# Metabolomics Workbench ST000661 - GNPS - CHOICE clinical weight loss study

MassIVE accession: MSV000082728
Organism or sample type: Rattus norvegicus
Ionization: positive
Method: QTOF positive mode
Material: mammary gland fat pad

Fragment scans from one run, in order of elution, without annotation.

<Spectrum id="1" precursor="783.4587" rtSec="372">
<mass_to_charge>86.0985 125.0003 184.0738 185.0764 781.0903</mass_to_charge>
<intensity>2 5 100 24 9</intensity>
</Spectrum>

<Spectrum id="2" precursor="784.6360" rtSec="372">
<mass_to_charge>125.0002 184.0737 185.0763 186.0776 782.0860</mass_to_charge>
<intensity>4 100 35 13 6</intensity>
</Spectrum>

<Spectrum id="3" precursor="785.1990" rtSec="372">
<mass_to_charge>86.0978 124.9995 184.0735 185.0764 186.0774 782.0865</mass_to_charge>
<intensity>3 8 100 32 14 3</intensity>
</Spectrum>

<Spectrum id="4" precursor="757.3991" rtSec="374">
<mass_to_charge>124.9980 184.0726 185.0756 603.5239</mass_to_charge>
<intensity>3 100 3 8</intensity>
</Spectrum>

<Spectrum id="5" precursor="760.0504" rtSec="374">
<mass_to_charge>86.0982 125.0003 184.0739 185.0764 757.1631</mass_to_charge>
<intensity>3 7 100 23 4</intensity>
</Spectrum>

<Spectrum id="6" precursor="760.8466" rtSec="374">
<mass_to_charge>86.0985 125.0004 184.0738 185.0762 186.0779 758.1669</mass_to_charge>
<intensity>3 7 100 50 26 12</intensity>
</Spectrum>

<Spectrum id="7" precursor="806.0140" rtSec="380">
<mass_to_charge>184.0723 185.0815 339.2967 341.3094 605.5509 649.5146 747.5742 785.5762 785.5999 786.5946</mass_to_charge>
<intensity>51 4 4 15 100 64 11 6 6 9</intensity>
</Spectrum>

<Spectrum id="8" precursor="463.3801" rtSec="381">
<mass_to_charge>137.0583 139.0744 155.0158 167.0724 177.0935 399.3542 403.3523 427.3624 445.3665 463.3834</mass_to_charge>
<intensity>9 12 9 10 30 27 13 26 69 100</intensity>
</Spectrum>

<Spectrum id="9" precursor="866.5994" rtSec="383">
<mass_to_charge>125.0006 184.0740 343.2982 681.5836 808.5873 808.6627 834.5948 866.6047</mass_to_charge>
<intensity>2 28 2 92 100 3 6 69</intensity>
</Spectrum>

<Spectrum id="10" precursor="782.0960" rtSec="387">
<mass_to_charge>184.0723 185.0770 186.0753</mass_to_charge>
<intensity>100 12 8</intensity>
</Spectrum>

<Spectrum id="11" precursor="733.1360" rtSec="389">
<mass_to_charge>86.0981 125.0003 184.0736 185.0760 714.5962</mass_to_charge>
<intensity>2 4 100 17 3</intensity>
</Spectrum>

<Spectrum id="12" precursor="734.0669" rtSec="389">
<mass_to_charge>86.0974 124.9995 184.0732 185.0761 186.0771 715.6103</mass_to_charge>
<intensity>2 5 100 26 10 4</intensity>
</Spectrum>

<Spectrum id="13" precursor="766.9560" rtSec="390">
<mass_to_charge>86.0981 124.9998 184.0736 339.2903 526.3301 625.5210 764.1452</mass_to_charge>
<intensity>2 4 100 10 4 87 3</intensity>
</Spectrum>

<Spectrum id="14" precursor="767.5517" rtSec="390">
<mass_to_charge>184.0732 185.0758 339.2896 340.2932 625.5210 626.5241 765.1460</mass_to_charge>
<intensity>55 9 6 6 9 100 3</intensity>
</Spectrum>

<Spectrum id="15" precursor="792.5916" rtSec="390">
<mass_to_charge>184.0725 605.5515 606.5522 607.5535 651.5349 734.5689 792.5833</mass_to_charge>
<intensity>23 2 4 24 56 14 100</intensity>
</Spectrum>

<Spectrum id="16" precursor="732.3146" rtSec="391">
<mass_to_charge>124.9992 184.0731 185.0770 713.5939</mass_to_charge>
<intensity>5 100 9 3</intensity>
</Spectrum>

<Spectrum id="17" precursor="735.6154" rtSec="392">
<mass_to_charge>86.0982 125.0000 184.0732 184.8558 184.9658 185.0748 479.3322 496.3398 497.3434 733.2451</mass_to_charge>
<intensity>4 10 100 9 4 53 3 3 4 13</intensity>
</Spectrum>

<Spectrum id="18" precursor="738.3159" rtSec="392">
<mass_to_charge>125.0004 184.0728 184.8530 185.0749 186.0767 479.3316 496.3400 497.3410 552.5069 735.5707</mass_to_charge>
<intensity>15 100 5 56 16 8 5 7 7 60</intensity>
</Spectrum>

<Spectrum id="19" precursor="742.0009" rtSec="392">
<mass_to_charge>184.0760 600.4948 600.5232 601.5217</mass_to_charge>
<intensity>5 3 3 100</intensity>
</Spectrum>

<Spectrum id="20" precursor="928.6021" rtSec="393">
<mass_to_charge>184.0734 734.5725 928.6041</mass_to_charge>
<intensity>15 100 20</intensity>
</Spectrum>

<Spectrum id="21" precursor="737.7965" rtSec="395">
<mass_to_charge>125.0008 184.0741 185.0769 186.0783 187.0815 735.2455</mass_to_charge>
<intensity>3 100 43 33 5 5</intensity>
</Spectrum>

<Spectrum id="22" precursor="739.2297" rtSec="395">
<mass_to_charge>125.0017 127.0000 166.0620 184.0727 185.0772 186.0811 187.0862 737.5579 737.5745 737.6066</mass_to_charge>
<intensity>3 3 13 100 53 31 14 6 22 6</intensity>
</Spectrum>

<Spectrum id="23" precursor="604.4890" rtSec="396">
<mass_to_charge>183.1749 257.2130 295.2390 313.2560 337.2746 337.2955 387.2941 569.4562 587.4702 604.4944</mass_to_charge>
<intensity>8 100 9 26 41 5 26 38 21 68</intensity>
</Spectrum>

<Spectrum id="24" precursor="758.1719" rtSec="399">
<mass_to_charge>125.0029 184.0738 755.2075</mass_to_charge>
<intensity>5 100 2</intensity>
</Spectrum>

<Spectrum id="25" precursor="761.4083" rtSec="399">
<mass_to_charge>86.0985 125.0006 184.0745 185.0770 759.1718</mass_to_charge>
<intensity>2 5 100 19 7</intensity>
</Spectrum>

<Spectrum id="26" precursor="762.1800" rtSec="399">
<mass_to_charge>86.0984 125.0004 184.0743 185.0769 759.1851</mass_to_charge>
<intensity>2 5 100 17 3</intensity>
</Spectrum>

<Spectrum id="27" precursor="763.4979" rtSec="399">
<mass_to_charge>125.0005 184.0737 185.0768 186.0778 187.0814 761.1728</mass_to_charge>
<intensity>4 100 39 31 4 3</intensity>
</Spectrum>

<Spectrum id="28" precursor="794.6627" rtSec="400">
<mass_to_charge>86.0985 125.0007 184.0742 508.3772 653.5456 792.0858</mass_to_charge>
<intensity>2 6 100 2 2 9</intensity>
</Spectrum>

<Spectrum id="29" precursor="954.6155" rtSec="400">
<mass_to_charge>184.0741 760.5897 810.6083 954.6235</mass_to_charge>
<intensity>19 100 3 16</intensity>
</Spectrum>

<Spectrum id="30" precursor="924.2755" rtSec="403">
<mass_to_charge>266.9999 281.0522 341.0194 355.0713 371.1031 429.0906 445.1217 503.1095 889.2359 924.2729</mass_to_charge>
<intensity>9 15 22 59 50 45 31 7 25 100</intensity>
</Spectrum>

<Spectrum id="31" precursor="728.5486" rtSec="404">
<mass_to_charge>252.2685 264.2689 282.2802 530.5341 532.5428 548.5403 566.5531 587.5343 710.5963 728.5547</mass_to_charge>
<intensity>4 45 4 11 3 46 8 11 100 22</intensity>
</Spectrum>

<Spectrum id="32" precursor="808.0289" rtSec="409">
<mass_to_charge>184.0724 185.0741 390.2745 786.6141 787.6105</mass_to_charge>
<intensity>80 15 5 100 81</intensity>
</Spectrum>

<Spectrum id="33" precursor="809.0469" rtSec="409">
<mass_to_charge>146.9805 184.0718 603.5182 603.5393 625.5148 625.5918 749.5098 787.6103 789.5790 809.0526</mass_to_charge>
<intensity>17 100 12 24 87 37 92 41 18 19</intensity>
</Spectrum>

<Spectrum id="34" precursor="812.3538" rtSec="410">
<mass_to_charge>86.0974 124.9997 184.0730 185.0763 186.0764 810.0333 810.5961</mass_to_charge>
<intensity>2 7 100 17 3 2 17</intensity>
</Spectrum>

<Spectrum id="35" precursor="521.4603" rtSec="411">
<mass_to_charge>252.2693 253.2721 264.2689 265.2726 282.2801 283.2832 491.5001 503.5017 519.8625</mass_to_charge>
<intensity>9 8 90 100 13 13 6 16 3</intensity>
</Spectrum>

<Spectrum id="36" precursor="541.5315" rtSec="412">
<mass_to_charge>264.2708 265.2716 266.2748 267.2792 283.2846 505.5030 508.1011 521.5178 523.5200 541.5325</mass_to_charge>
<intensity>12 46 34 10 11 10 10 13 100 15</intensity>
</Spectrum>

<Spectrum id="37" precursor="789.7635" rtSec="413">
<mass_to_charge>125.0003 184.0738 185.0767 186.0778 187.0807 604.5413 787.1081</mass_to_charge>
<intensity>3 100 42 29 4 3 8</intensity>
</Spectrum>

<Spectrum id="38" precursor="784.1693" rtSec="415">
<mass_to_charge>125.0023 184.0741 628.5626 774.5926</mass_to_charge>
<intensity>7 100 4 9</intensity>
</Spectrum>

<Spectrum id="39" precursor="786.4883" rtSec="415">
<mass_to_charge>86.0988 125.0005 184.0741 524.3730 784.1108</mass_to_charge>
<intensity>3 6 100 3 11</intensity>
</Spectrum>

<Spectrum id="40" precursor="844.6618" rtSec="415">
<mass_to_charge>184.0742 417.3379 659.5894 703.5708 786.6034 809.6310 826.6529 827.6331</mass_to_charge>
<intensity>25 4 7 50 100 3 8 3</intensity>
</Spectrum>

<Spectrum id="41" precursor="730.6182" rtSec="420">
<mass_to_charge>184.0747 284.2963 474.2960 550.5547 561.5226 568.5715 588.5601 589.5185 589.5345 695.5907</mass_to_charge>
<intensity>15 12 5 80 7 100 5 17 6 9</intensity>
</Spectrum>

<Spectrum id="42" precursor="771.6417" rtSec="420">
<mass_to_charge>184.0732 341.3068 342.3096 343.3125 627.5342 628.5402 629.5440 630.5493</mass_to_charge>
<intensity>20 5 4 4 7 17 18 100</intensity>
</Spectrum>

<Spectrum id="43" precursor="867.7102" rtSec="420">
<mass_to_charge>184.0756 573.4901 611.4687 630.5496 682.5898 753.6096 807.4963 849.6342 849.7031 867.7108</mass_to_charge>
<intensity>2 3 10 3 10 13 2 5 11 100</intensity>
</Spectrum>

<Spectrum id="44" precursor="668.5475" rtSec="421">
<mass_to_charge>285.2443 353.2713 369.2622 395.2800 451.3443 521.4598 547.4720 549.4754 650.6459 668.5477</mass_to_charge>
<intensity>11 32 12 18 27 32 94 10 11 100</intensity>
</Spectrum>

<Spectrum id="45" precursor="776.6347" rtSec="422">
<mass_to_charge>184.0736 292.3002 385.2748 387.2903 390.2779 510.2978 591.5723 635.5406 758.5500 774.0912</mass_to_charge>
<intensity>10 3 5 100 49 5 4 26 5 2</intensity>
</Spectrum>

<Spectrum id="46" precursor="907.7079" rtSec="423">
<mass_to_charge>277.2162 293.2115 597.4858 613.4857 627.4630 793.5951 807.6190 856.6793 889.6984 907.7032</mass_to_charge>
<intensity>2 1 3 10 11 3 2 1 22 100</intensity>
</Spectrum>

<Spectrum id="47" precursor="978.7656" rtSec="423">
<mass_to_charge>493.3897 615.4991 769.5988 779.6177 809.6294 875.7135 893.7236 909.7181 960.7532 978.7633</mass_to_charge>
<intensity>5 10 5 5 5 4 12 4 13 100</intensity>
</Spectrum>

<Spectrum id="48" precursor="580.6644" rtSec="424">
<mass_to_charge>109.1040 264.2669 264.2774 264.3009 282.2848 313.2725 313.2911 562.5220 562.5496 562.5769</mass_to_charge>
<intensity>23 35 47 14 37 47 39 37 100 68</intensity>
</Spectrum>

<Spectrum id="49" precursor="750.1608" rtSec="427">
<mass_to_charge>184.0731 266.2862 279.2729 284.3000 292.2972 292.3111 313.2741 339.2911 364.2641 390.2767</mass_to_charge>
<intensity>11 27 10 10 10 14 84 100 28 16</intensity>
</Spectrum>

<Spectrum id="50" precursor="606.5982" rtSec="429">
<mass_to_charge>85.0996 184.0799 279.2693 313.2761 337.2723 339.2890 339.3242 571.4739 573.4974 589.4912</mass_to_charge>
<intensity>3 2 2 21 21 100 11 11 18 15</intensity>
</Spectrum>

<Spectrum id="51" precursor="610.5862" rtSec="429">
<mass_to_charge>311.2587 312.2617 313.2646 337.2729 338.2779 339.2804 574.4907 575.4955 593.5064</mass_to_charge>
<intensity>17 28 18 14 32 24 3 100 23</intensity>
</Spectrum>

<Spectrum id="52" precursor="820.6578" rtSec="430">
<mass_to_charge>184.0733 491.4127 599.5092 613.4817 635.5886 661.5083 679.5657 762.6031 785.6231 802.6543</mass_to_charge>
<intensity>100 5 4 7 20 7 68 96 6 9</intensity>
</Spectrum>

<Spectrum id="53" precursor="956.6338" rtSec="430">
<mass_to_charge>184.0737 762.6026 956.6442</mass_to_charge>
<intensity>12 100 19</intensity>
</Spectrum>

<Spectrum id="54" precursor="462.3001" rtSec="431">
<mass_to_charge>73.0514 207.0369 265.2500 308.2994 324.9908 341.0201 429.0902 445.1132 445.1262 462.2978</mass_to_charge>
<intensity>3 1 1 4 2 26 11 8 14 100</intensity>
</Spectrum>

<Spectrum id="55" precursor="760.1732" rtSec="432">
<mass_to_charge>86.0996 125.0031 184.0738 264.2786 757.2375</mass_to_charge>
<intensity>2 3 100 3 9</intensity>
</Spectrum>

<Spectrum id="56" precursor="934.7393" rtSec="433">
<mass_to_charge>184.0747 293.2131 465.3593 589.4864 605.4780 627.4622 849.7018 865.6935 883.7054 934.7365</mass_to_charge>
<intensity>6 5 6 9 11 9 6 12 7 100</intensity>
</Spectrum>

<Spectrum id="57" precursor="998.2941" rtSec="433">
<mass_to_charge>266.9998 281.0525 341.0192 355.0716 371.1027 429.0894 445.1205 503.1085 963.2493 998.2911</mass_to_charge>
<intensity>5 12 14 38 33 26 23 12 17 100</intensity>
</Spectrum>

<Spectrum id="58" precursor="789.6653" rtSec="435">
<mass_to_charge>86.0984 125.0005 184.0741 185.0766 787.1185</mass_to_charge>
<intensity>3 8 100 36 12</intensity>
</Spectrum>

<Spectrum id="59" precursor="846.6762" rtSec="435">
<mass_to_charge>184.0732 575.5034 601.5267 660.6094 661.6033 705.5876 788.6180 828.6721</mass_to_charge>
<intensity>24 5 2 2 4 7 100 3</intensity>
</Spectrum>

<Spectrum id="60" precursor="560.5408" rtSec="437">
<mass_to_charge>262.2529 280.2631 285.2422 286.2458 287.2483 313.2753 314.2801 315.2794 525.4796 560.5406</mass_to_charge>
<intensity>40 9 20 32 21 17 27 17 84 100</intensity>
</Spectrum>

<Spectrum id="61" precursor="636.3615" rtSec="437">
<mass_to_charge>263.2376 336.2640 337.2746 338.2784 339.2819 340.2942 600.5095 601.5117 618.5186 619.5224</mass_to_charge>
<intensity>4 5 58 91 53 7 32 100 30 90</intensity>
</Spectrum>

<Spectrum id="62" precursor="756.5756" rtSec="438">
<mass_to_charge>264.2693 363.2839 364.2853 394.3011 558.5632 576.5717 614.5602 615.5642 738.6279 756.5789</mass_to_charge>
<intensity>38 6 5 5 12 49 5 28 100 90</intensity>
</Spectrum>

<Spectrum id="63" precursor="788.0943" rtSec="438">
<mass_to_charge>125.0006 184.0742 185.0782 186.0777 769.6594</mass_to_charge>
<intensity>5 100 14 4 3</intensity>
</Spectrum>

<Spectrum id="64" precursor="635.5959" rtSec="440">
<mass_to_charge>263.2373 335.2588 336.2625 337.2750 338.2788 339.2904 340.2939 599.5043 600.5076 618.5184</mass_to_charge>
<intensity>3 5 6 44 49 7 8 3 100 46</intensity>
</Spectrum>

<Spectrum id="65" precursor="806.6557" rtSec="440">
<mass_to_charge>227.1271 264.2688 507.3695 509.3835 601.5196 626.5876 628.6039 644.5957 771.6156 806.6508</mass_to_charge>
<intensity>3 8 11 9 7 19 4 5 13 100</intensity>
</Spectrum>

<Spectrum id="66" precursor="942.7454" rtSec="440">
<mass_to_charge>613.4872 615.4972 645.4762 784.6116 824.6396 906.7267 907.7038 924.7269 925.7144 942.7379</mass_to_charge>
<intensity>4 6 4 10 6 5 13 23 8 100</intensity>
</Spectrum>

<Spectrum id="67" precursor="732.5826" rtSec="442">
<mass_to_charge>184.0741 313.2771 433.2924 435.3120 590.5530 591.5634 599.5045 697.5468 715.5507 732.5778</mass_to_charge>
<intensity>15 3 2 25 2 10 25 2 6 100</intensity>
</Spectrum>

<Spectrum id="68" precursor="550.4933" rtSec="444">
<mass_to_charge>252.2682 253.2710 264.2686 265.2722 266.2742 282.2787 283.2820 284.2859 532.5393 550.4940</mass_to_charge>
<intensity>1 1 11 15 8 1 2 1 2 100</intensity>
</Spectrum>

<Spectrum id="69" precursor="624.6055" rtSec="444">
<mass_to_charge>59.0633 264.2678 326.2786 338.2780 353.2687 379.2844 547.4727 589.5114 606.5654 607.5171</mass_to_charge>
<intensity>29 81 30 29 100 23 42 99 24 28</intensity>
</Spectrum>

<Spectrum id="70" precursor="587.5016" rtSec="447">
<mass_to_charge>285.2440 311.2576 313.2737 314.2778 315.2845 339.2906 340.2935 341.2979 552.4985 587.5054</mass_to_charge>
<intensity>7 7 11 7 5 6 5 7 46 100</intensity>
</Spectrum>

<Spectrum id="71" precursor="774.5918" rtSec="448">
<mass_to_charge>184.0737 185.0766 339.2914 477.3227 599.5040 631.5695 632.5732 633.5745 756.6456 757.5695</mass_to_charge>
<intensity>100 15 3 48 39 7 10 71 4 9</intensity>
</Spectrum>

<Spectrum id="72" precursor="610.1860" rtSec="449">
<mass_to_charge>221.0841 266.9993 281.0521 311.2596 339.2922 355.0715 400.9852 415.0383 575.5060 610.1866</mass_to_charge>
<intensity>14 15 16 6 6 70 10 6 14 100</intensity>
</Spectrum>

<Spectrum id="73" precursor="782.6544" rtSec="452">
<mass_to_charge>184.0733 389.3070 390.3082 391.3132 417.3357 418.3403 419.3433 602.5867 641.5818 764.6389</mass_to_charge>
<intensity>94 18 40 29 16 37 27 17 100 49</intensity>
</Spectrum>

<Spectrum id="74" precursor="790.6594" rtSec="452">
<mass_to_charge>184.0729 185.0759 186.0778 262.2536 264.2682 517.3550 575.5062 605.5506 610.5908 628.6049</mass_to_charge>
<intensity>75 15 7 14 18 5 10 100 17 7</intensity>
</Spectrum>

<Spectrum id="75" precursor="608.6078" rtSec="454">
<mass_to_charge>262.2537 264.2704 384.1429 440.2043 495.2632 496.2708 552.3306 573.4922 575.5056 590.5765</mass_to_charge>
<intensity>22 21 19 35 28 100 84 23 24 19</intensity>
</Spectrum>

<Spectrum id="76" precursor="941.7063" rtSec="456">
<mass_to_charge>614.4835 701.5038 713.4991 740.5981 835.6101 853.6171 906.6854 923.7034 924.7154 941.7126</mass_to_charge>
<intensity>2 4 2 4 4 13 2 10 2 100</intensity>
</Spectrum>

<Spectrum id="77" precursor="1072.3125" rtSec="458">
<mass_to_charge>266.9998 281.0521 341.0191 355.0717 371.1030 429.0900 445.1220 503.1093 1037.2756 1072.3108</mass_to_charge>
<intensity>6 15 16 50 44 34 32 15 27 100</intensity>
</Spectrum>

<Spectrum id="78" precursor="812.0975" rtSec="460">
<mass_to_charge>184.0732 389.3036 392.2920 529.3899 531.3957 628.5936 631.6193 648.6243 649.6352 752.5847</mass_to_charge>
<intensity>100 80 38 52 15 47 32 23 25 36</intensity>
</Spectrum>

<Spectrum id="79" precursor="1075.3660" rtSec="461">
<mass_to_charge>355.0694 356.0712 357.0684 371.1025 372.1031 373.0997 429.0895 430.0876 445.1208 1040.2728</mass_to_charge>
<intensity>83 58 47 63 43 48 40 37 44 100</intensity>
</Spectrum>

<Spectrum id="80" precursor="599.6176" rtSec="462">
<mass_to_charge>299.2585 300.2611 313.2747 314.2775 325.2720 326.2783 339.2897 340.2939 564.5082 582.5204</mass_to_charge>
<intensity>22 25 7 8 7 7 20 27 100 7</intensity>
</Spectrum>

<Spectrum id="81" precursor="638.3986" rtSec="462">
<mass_to_charge>337.2743 338.2773 339.2867 340.2939 341.2963 602.5235 603.5273 620.5355 620.5996 621.5363</mass_to_charge>
<intensity>17 26 30 31 17 27 100 4 4 19</intensity>
</Spectrum>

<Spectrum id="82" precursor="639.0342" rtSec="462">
<mass_to_charge>264.2685 337.2746 338.2788 339.2849 340.2925 341.2972 602.5859 603.5273 620.5981 621.5386</mass_to_charge>
<intensity>8 11 22 26 23 16 5 100 15 19</intensity>
</Spectrum>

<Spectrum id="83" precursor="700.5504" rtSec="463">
<mass_to_charge>263.2354 353.2770 378.0944 379.2846 403.2847 577.5209 599.4986 623.4991 683.5254 700.5588</mass_to_charge>
<intensity>9 13 7 100 8 8 17 10 8 98</intensity>
</Spectrum>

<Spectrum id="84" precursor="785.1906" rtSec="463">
<mass_to_charge>252.2694 264.2695 265.2707 266.2778 602.5883 604.5995 620.6028 641.5873 643.5983 782.6498</mass_to_charge>
<intensity>17 100 31 16 55 77 20 19 16 17</intensity>
</Spectrum>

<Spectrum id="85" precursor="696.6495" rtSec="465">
<mass_to_charge>311.2954 397.2927 411.3048 423.3102 563.5025 577.5163 581.5359 629.5402 678.5510 696.6496</mass_to_charge>
<intensity>38 11 3 15 7 33 7 2 4 100</intensity>
</Spectrum>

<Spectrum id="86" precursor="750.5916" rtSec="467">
<mass_to_charge>184.0736 365.3041 451.3408 453.3219 477.3242 505.3905 575.5045 609.5750 733.5888 750.5956</mass_to_charge>
<intensity>2 2 2 20 27 2 42 14 3 100</intensity>
</Spectrum>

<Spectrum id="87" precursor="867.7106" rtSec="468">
<mass_to_charge>184.0733 277.2173 313.2776 522.4589 573.4898 589.4805 611.4691 832.6748 849.6945 867.6978</mass_to_charge>
<intensity>8 5 1 2 6 11 14 1 5 100</intensity>
</Spectrum>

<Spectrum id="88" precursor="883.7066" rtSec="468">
<mass_to_charge>277.2171 575.5139 589.4840 601.4490 603.4620 627.4648 823.6318 825.6548 865.6927 883.7040</mass_to_charge>
<intensity>6 2 20 1 2 18 1 1 9 100</intensity>
</Spectrum>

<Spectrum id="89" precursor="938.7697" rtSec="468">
<mass_to_charge>467.3736 491.3745 575.5036 589.4830 591.5021 613.4832 853.7316 869.7256 920.7543 938.7667</mass_to_charge>
<intensity>11 3 8 4 4 5 13 7 5 100</intensity>
</Spectrum>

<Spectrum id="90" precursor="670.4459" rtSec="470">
<mass_to_charge>204.0847 264.2711 339.2911 340.2929 397.2948 551.5066 614.6171 632.6368 650.6509 652.5394</mass_to_charge>
<intensity>15 22 18 14 64 100 7 27 6 9</intensity>
</Spectrum>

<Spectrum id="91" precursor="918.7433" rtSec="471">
<mass_to_charge>277.2170 589.4849 601.5191 611.4673 627.4640 645.4750 867.7082 883.7068 901.7114 918.7342</mass_to_charge>
<intensity>6 13 5 5 8 7 14 14 6 100</intensity>
</Spectrum>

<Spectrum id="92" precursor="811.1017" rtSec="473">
<mass_to_charge>184.0733 252.2684 264.2690 282.2787 600.6088 612.6102 614.6262 630.6196 648.6320 792.6750</mass_to_charge>
<intensity>4 3 41 5 3 17 3 51 6 100</intensity>
</Spectrum>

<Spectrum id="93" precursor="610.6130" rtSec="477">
<mass_to_charge>257.2551 264.2724 265.2740 311.2519 313.2746 337.2744 339.2891 575.5063 577.5247 593.5230</mass_to_charge>
<intensity>4 10 12 4 72 56 13 100 6 16</intensity>
</Spectrum>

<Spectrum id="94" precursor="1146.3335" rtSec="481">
<mass_to_charge>281.0522 341.0191 355.0713 371.1026 429.0903 445.1216 503.1093 519.1404 1111.2946 1146.3311</mass_to_charge>
<intensity>19 18 50 52 49 45 20 10 46 100</intensity>
</Spectrum>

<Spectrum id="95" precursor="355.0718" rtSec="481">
<mass_to_charge>57.0775 73.0496 81.0716 239.2397 250.9740 267.0000 355.0728</mass_to_charge>
<intensity>2 18 7 3 30 71 100</intensity>
</Spectrum>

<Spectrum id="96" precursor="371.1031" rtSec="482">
<mass_to_charge>73.0491 116.9689 195.0363 250.9678 266.9996 281.0519 285.0119 329.0104 355.0710 371.1014</mass_to_charge>
<intensity>20 23 38 18 75 12 8 12 100 34</intensity>
</Spectrum>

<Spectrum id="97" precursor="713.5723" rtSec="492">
<mass_to_charge>263.2378 407.3192 409.3279 439.3488 440.3470 457.3682 513.3964 599.5016 599.5386 713.5745</mass_to_charge>
<intensity>2 15 1 2 2 2 12 5 1 100</intensity>
</Spectrum>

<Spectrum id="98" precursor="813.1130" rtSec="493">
<mass_to_charge>264.2695 265.2726 266.2764 620.6250 630.6207 631.6234 632.6265 634.6414 649.6337 650.6365</mass_to_charge>
<intensity>52 51 14 19 14 28 100 21 10 36</intensity>
</Spectrum>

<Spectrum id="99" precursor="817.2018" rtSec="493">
<mass_to_charge>125.0010 184.0746 185.0770 798.6911 814.1195</mass_to_charge>
<intensity>4 100 15 5 3</intensity>
</Spectrum>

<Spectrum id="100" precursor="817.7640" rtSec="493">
<mass_to_charge>125.0010 184.0745 185.0772 186.0785 517.3907 518.3936 519.4048 520.4087 799.6981 815.1111</mass_to_charge>
<intensity>4 100 42 17 2 4 2 3 9 8</intensity>
</Spectrum>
